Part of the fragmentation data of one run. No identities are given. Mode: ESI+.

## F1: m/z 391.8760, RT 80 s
385.8731	178
355.1838	190
244.1277	408
230.1358	186
226.1168	238
217.1174	759
147.0727	146
130.0453	166
129.0976	427
120.0749	153
102.0483	184
86.0892	633
84.0731	999
84.0362	239

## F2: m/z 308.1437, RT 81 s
284.1426	580
275.1368	282
240.1321	433
222.1216	281
211.1142	226
209.0888	186
195.1095	162
181.0935	186
150.0550	177
133.0262	160
129.0979	999
104.0465	361
84.0729	839
84.0363	453

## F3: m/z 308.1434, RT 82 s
284.1423	511
275.1350	443
240.1330	625
222.1215	197
209.0900	194
195.1103	177
181.0936	188
150.0531	382
139.0816	156
129.0968	999
104.0463	472
86.0890	132
84.0734	629
84.0364	517

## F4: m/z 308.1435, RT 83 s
284.1419	390
275.1360	130
240.1316	267
222.1229	219
181.0942	132
150.0529	217
139.0838	123
133.0272	130
129.0976	999
116.0618	132
104.0459	297
102.0489	141
84.0734	400
84.0359	402

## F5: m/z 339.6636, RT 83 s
322.1134	437
304.1048	327
244.1268	293
235.0803	999
227.1015	103
217.0669	183
190.0591	467
189.0783	142
165.0742	164
147.0708	93
130.0448	113
110.0658	118
86.0893	123
84.0373	120

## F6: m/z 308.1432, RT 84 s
284.1416	776
275.1363	425
240.1304	439
222.1211	312
211.1152	185
209.0884	218
195.1100	267
171.0910	154
150.0550	574
129.0964	999
104.0447	393
86.0892	174
84.0728	880
84.0373	370

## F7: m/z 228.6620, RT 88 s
211.1438	45
200.1731	56
198.1646	60
197.1641	85
184.1496	41
183.1472	138
138.1212	47
129.0978	593
117.0687	68
116.0652	999
101.1007	144
86.0882	301
85.0753	68
84.0732	674

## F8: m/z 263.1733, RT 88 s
244.1639	758
226.1485	105
171.1099	136
157.1311	640
147.1086	330
136.0717	171
130.0849	97
129.0969	295
120.0760	192
116.0658	121
107.0411	99
87.0903	118
86.0888	999
84.0745	167

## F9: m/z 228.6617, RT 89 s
211.1404	77
200.1735	41
197.1626	184
183.1482	148
157.1363	56
138.1222	34
129.0976	763
127.0793	43
117.0673	73
116.0648	999
110.0918	30
101.1020	99
86.0893	356
84.0737	844

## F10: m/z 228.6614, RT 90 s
211.1415	77
210.1565	70
200.1753	50
197.1632	159
184.1506	31
183.1465	153
138.1241	43
130.0997	37
129.0974	577
117.0673	57
116.0649	999
101.1018	88
86.0891	407
84.0734	515

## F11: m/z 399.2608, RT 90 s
244.1279	51
229.1535	85
217.1117	41
213.1582	60
188.1086	80
187.1051	999
185.1630	149
86.0884	123
84.0378	21

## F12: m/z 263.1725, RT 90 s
245.1652	187
244.1648	786
171.1125	189
158.1347	133
157.1295	699
147.1085	238
137.0763	179
136.0703	273
130.0837	167
129.0987	156
120.0759	759
116.0662	243
86.0889	999
84.0728	223

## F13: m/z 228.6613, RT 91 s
211.1413	76
210.1552	63
200.1750	56
197.1629	141
183.1464	170
130.0989	69
129.0978	721
129.0767	34
117.0670	42
116.0645	999
101.1000	45
86.0900	280
85.0770	53
84.0732	725

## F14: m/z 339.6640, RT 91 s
322.1141	968
304.1026	273
244.1274	275
235.0794	999
207.0854	302
193.0685	165
190.0585	338
189.0727	173
165.0734	219
147.0691	228
146.0775	198
130.0441	297
129.0979	198
86.0874	162

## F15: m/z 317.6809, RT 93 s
292.1637	238
286.1639	268
244.1273	634
227.1005	318
147.0712	168
142.0820	155
136.0712	999
130.0449	252
129.0968	600
119.0428	184
102.0476	160
91.0480	153
84.0729	298
84.0370	200

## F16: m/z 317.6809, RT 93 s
292.1649	179
286.1641	189
256.1636	115
244.1272	487
227.1008	181
147.0722	190
136.0706	999
130.0444	164
129.0969	584
119.0428	172
102.0476	130
91.0470	210
84.0726	317
84.0360	139

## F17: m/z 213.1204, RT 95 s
213.1208	999
197.1231	44
191.1183	18
154.0652	50
149.1031	28
132.0740	33
129.0968	33
116.0646	254
115.0833	72
110.0683	83
98.0486	40
86.0876	30
84.9924	22

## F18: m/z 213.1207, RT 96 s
213.1197	999
211.1404	26
207.1225	30
185.1432	34
168.1299	35
155.0757	31
143.9913	33
141.0772	27
116.0661	188
113.0134	23
110.0684	59
98.0548	39
86.0904	56
84.9436	29

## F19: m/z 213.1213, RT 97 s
213.1202	999
210.0909	55
167.0945	51
156.0780	63
155.0718	43
143.9860	66
117.0708	41
116.9921	46
116.0669	122
116.0415	41
110.0712	78
94.0585	55
86.0529	58
81.0346	46

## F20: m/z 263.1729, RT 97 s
245.1641	188
244.1671	875
211.1425	102
199.1139	107
191.1231	102
185.1270	126
157.1302	649
147.1084	135
130.0846	102
121.0838	143
120.0749	999
116.0640	909
86.0890	750
84.0716	113

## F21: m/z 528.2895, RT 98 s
528.2900	999
510.2792	86
341.2079	59
319.1587	93
318.1576	646
313.1850	152
312.1826	911
244.1221	52
218.1130	67
217.1106	771
211.1370	265
199.1003	86
183.1415	404
86.0879	57

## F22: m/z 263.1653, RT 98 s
245.1651	127
244.1587	776
171.1035	146
157.1261	923
147.1043	254
129.0960	196
121.0824	134
120.0721	999
120.0516	135
116.0624	938
110.0622	144
91.0469	174
86.0867	850
84.0703	169

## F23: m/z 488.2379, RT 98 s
488.2396	701
342.1754	156
341.1733	457
246.1280	113
245.1221	813
244.1207	999
229.1470	100
218.1306	61
217.1252	295
201.1116	59
147.0686	262
130.0420	177
120.0728	383
86.0856	175

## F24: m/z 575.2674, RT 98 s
575.2659	999
470.2327	73
428.2022	526
331.1506	373
314.1260	143
245.1194	271
244.1159	175
234.1011	74
226.1126	188
217.1255	205
217.0733	85
187.0996	238
120.0714	282
86.0866	73

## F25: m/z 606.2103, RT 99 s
606.2101	999
603.2445	240
588.2038	205
476.1286	195
475.1267	948
447.1325	159
376.1391	558
358.1292	258
346.0952	501
245.0545	802
231.0765	504
217.0611	240
203.0821	560
140.0534	192

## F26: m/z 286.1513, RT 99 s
245.1075	66
229.0959	87
171.0939	151
157.0811	107
143.1003	421
129.0851	243
120.0627	110
117.0576	52
116.0547	999
111.0749	51
110.0556	177
86.0815	371
84.0666	63
84.0306	96

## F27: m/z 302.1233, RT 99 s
302.1244	999
231.0774	114
205.0784	132
203.0797	105
188.0520	281
157.1145	194
156.0639	61
146.0450	53
136.0604	58
129.0875	49
116.0553	272
86.0831	379
84.0641	53
84.0303	63

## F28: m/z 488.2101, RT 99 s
488.2115	553
342.1561	111
341.1543	547
245.1053	479
244.1061	999
242.1282	51
229.1324	95
217.1125	529
173.0736	65
148.0414	56
147.0591	196
130.0329	68
120.0648	411
86.0804	180

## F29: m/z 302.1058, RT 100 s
302.1067	999
256.1082	56
205.0643	225
188.0413	321
159.0638	31
157.1057	88
146.0360	129
140.0444	33
130.0419	62
118.0442	52
117.0514	30
116.0477	187
86.0765	244
84.0253	65

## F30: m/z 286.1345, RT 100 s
245.0909	45
181.1075	48
171.0852	72
157.0712	75
156.0488	55
144.0969	69
143.0933	518
129.0801	92
120.0578	48
116.0483	999
110.0492	99
106.0299	62
86.0765	325
84.0253	98

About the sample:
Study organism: Homo sapiens
Instrument: maXis
Strain: Staphylococcus epidermidis M23864:W2
Medium: tryptic soy broth
Setting: aerobic
Material: culture supernatant
Extract: SPE, 100% methanol elution
Method: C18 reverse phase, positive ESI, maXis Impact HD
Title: HMP cultures full set
Tags: bacteria, cultures, gut
